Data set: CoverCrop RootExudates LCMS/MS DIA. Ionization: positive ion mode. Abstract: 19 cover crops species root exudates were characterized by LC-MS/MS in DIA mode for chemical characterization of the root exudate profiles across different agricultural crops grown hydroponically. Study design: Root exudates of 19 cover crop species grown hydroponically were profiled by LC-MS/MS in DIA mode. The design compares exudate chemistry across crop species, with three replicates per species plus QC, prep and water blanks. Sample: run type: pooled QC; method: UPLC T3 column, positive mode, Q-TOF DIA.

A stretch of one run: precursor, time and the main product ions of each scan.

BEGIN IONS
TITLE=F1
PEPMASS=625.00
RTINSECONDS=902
281.051 100
503.108 52
429.089 42
282.052 25
355.070 25
504.109 23
341.019 22
201.047 20
279.094 19
221.085 19
430.091 16
505.107 15
415.037 14
283.050 14
443.335 11
124.087 11
431.088 10
100.077 7
487.360 7
147.066 6
399.310 6
457.350 6
356.069 6
207.033 6
342.019 5
416.038 5
506.108 5
429.319 5
531.387 4
326.967 4
229.143 4
413.324 4
295.104 4
343.017 4
357.069 4
371.103 4
END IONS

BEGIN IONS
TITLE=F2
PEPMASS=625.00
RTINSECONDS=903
281.052 100
503.108 51
429.089 42
282.052 24
355.071 24
279.094 23
504.109 22
341.018 20
201.047 19
221.085 18
505.107 15
430.091 15
283.050 14
415.037 14
124.088 12
443.335 10
431.089 9
147.067 8
487.363 7
100.076 7
207.033 6
356.072 6
342.020 6
399.310 6
457.350 6
429.320 5
295.105 5
326.968 4
229.141 4
506.109 4
416.038 4
473.344 4
531.387 4
413.325 4
357.067 4
280.099 3
END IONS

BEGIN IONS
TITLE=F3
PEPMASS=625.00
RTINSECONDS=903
281.051 100
503.107 51
429.089 42
282.052 25
355.070 23
279.094 22
504.108 22
341.018 21
201.046 20
221.085 18
430.090 16
505.107 15
415.035 14
283.049 13
124.087 12
431.087 9
443.334 8
487.361 8
356.071 7
100.076 7
147.067 7
342.019 6
399.310 5
457.352 5
429.319 5
416.038 5
207.031 5
280.098 4
357.069 4
295.102 4
473.346 4
229.142 4
413.325 4
343.017 4
506.106 3
531.387 3
END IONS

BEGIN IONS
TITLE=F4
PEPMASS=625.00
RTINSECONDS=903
281.051 100
503.107 49
429.089 42
282.052 24
355.070 24
504.109 23
201.047 22
279.094 21
341.018 19
221.084 17
505.107 14
430.089 14
415.037 13
283.049 13
124.087 11
443.336 11
431.089 11
487.361 8
399.308 7
100.076 7
356.072 7
457.352 6
207.033 5
342.019 5
147.066 5
416.037 5
229.143 5
429.318 4
357.069 4
413.324 4
531.386 4
343.017 4
506.106 4
295.104 4
326.972 4
501.376 4
END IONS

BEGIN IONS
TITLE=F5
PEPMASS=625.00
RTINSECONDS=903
281.052 100
503.108 49
429.088 41
355.070 25
282.052 24
504.107 22
279.093 21
201.047 21
341.018 20
221.084 18
505.108 15
415.038 15
430.089 15
283.049 13
443.336 11
124.087 11
431.087 10
100.076 9
487.362 8
457.351 6
147.066 6
356.071 6
416.038 6
399.307 6
413.325 6
429.321 5
207.032 5
342.019 5
531.388 4
229.142 4
417.035 3
343.016 3
295.104 3
575.415 3
357.068 3
473.343 3
END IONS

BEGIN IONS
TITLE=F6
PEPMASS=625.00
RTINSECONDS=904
281.051 100
503.107 49
429.089 41
282.052 25
355.070 24
504.109 23
279.094 22
341.019 20
201.047 18
221.084 18
505.107 15
430.090 15
283.049 14
415.037 14
443.335 11
124.087 11
431.088 10
100.076 8
487.362 7
399.308 7
147.066 6
207.033 6
356.069 5
473.347 5
342.021 5
457.348 5
416.036 5
531.387 5
229.140 4
413.325 4
429.314 4
506.109 4
222.086 4
295.103 3
357.069 3
326.967 3
END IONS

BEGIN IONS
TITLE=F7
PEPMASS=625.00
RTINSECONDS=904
281.052 100
503.108 47
429.088 42
282.052 25
355.070 24
504.109 22
279.094 21
341.018 20
201.047 20
221.084 18
505.106 14
430.090 14
415.037 14
283.049 13
124.087 11
431.088 10
443.334 9
100.077 8
487.361 8
147.065 7
356.071 7
399.310 6
342.019 6
457.350 6
207.031 6
429.317 5
413.325 5
295.104 5
416.039 5
506.109 4
229.142 4
326.968 4
473.344 4
357.070 4
531.387 4
222.086 3
END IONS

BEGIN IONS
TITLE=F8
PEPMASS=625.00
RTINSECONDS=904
281.051 100
503.108 47
429.089 41
282.052 25
355.070 23
341.018 21
504.108 20
221.085 20
201.046 19
279.094 19
430.091 15
505.106 15
283.050 14
415.036 14
124.087 12
443.335 10
431.088 9
100.076 8
487.361 8
147.066 7
356.072 7
457.351 6
342.020 6
399.307 5
207.032 5
429.318 5
295.106 5
416.037 4
229.142 4
531.388 4
506.106 4
326.967 4
473.345 4
357.069 4
343.017 4
413.327 3
END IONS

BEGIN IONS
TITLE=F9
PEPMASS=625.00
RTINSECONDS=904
281.051 100
503.108 52
429.088 41
282.052 24
279.094 22
355.070 22
201.046 21
341.018 19
504.109 19
221.084 17
505.107 15
283.049 14
415.037 14
430.089 14
124.087 12
443.334 11
431.088 10
487.360 7
100.076 7
147.065 7
356.071 6
399.308 6
457.352 6
342.019 6
207.032 6
416.038 6
473.345 5
429.318 5
413.324 5
357.067 5
295.104 5
531.386 4
417.036 4
506.105 3
229.140 3
280.097 3
END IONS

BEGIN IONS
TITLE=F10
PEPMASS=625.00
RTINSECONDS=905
281.051 100
503.107 48
429.089 40
282.052 24
355.071 22
279.094 22
504.109 21
221.085 20
201.047 19
341.018 19
283.049 14
430.089 14
505.106 14
124.087 14
415.037 13
443.334 11
431.088 8
487.360 8
100.076 7
356.071 6
147.065 6
399.310 6
457.352 6
413.327 5
429.320 5
531.387 5
342.021 4
229.141 4
416.038 4
295.105 4
207.032 4
326.969 4
506.106 4
501.379 4
301.077 3
357.069 3
END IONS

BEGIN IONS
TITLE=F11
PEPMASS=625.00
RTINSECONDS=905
281.051 100
503.106 49
429.088 43
279.093 29
201.046 27
355.070 24
282.052 24
504.107 23
341.018 22
221.085 19
505.105 17
415.036 15
430.090 15
283.049 14
124.087 11
443.335 10
431.085 9
487.361 8
100.076 8
147.066 7
356.071 6
399.309 6
207.033 5
457.348 5
342.019 5
229.142 5
429.318 5
416.037 5
295.105 5
357.068 5
506.109 4
326.967 4
413.322 4
531.386 4
473.345 4
280.097 4
END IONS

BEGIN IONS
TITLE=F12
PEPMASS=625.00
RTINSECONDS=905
281.051 100
503.108 48
429.089 42
282.053 25
279.093 23
355.070 23
504.109 22
201.047 22
341.018 20
221.084 17
430.090 15
505.106 14
124.088 14
283.050 14
443.335 13
415.036 12
431.088 9
100.076 8
487.362 7
399.308 7
356.070 6
147.065 6
357.069 6
342.018 5
457.348 5
473.347 5
416.039 5
207.033 5
531.386 4
295.103 4
413.324 4
429.318 4
501.380 4
326.966 4
222.085 4
280.099 4
END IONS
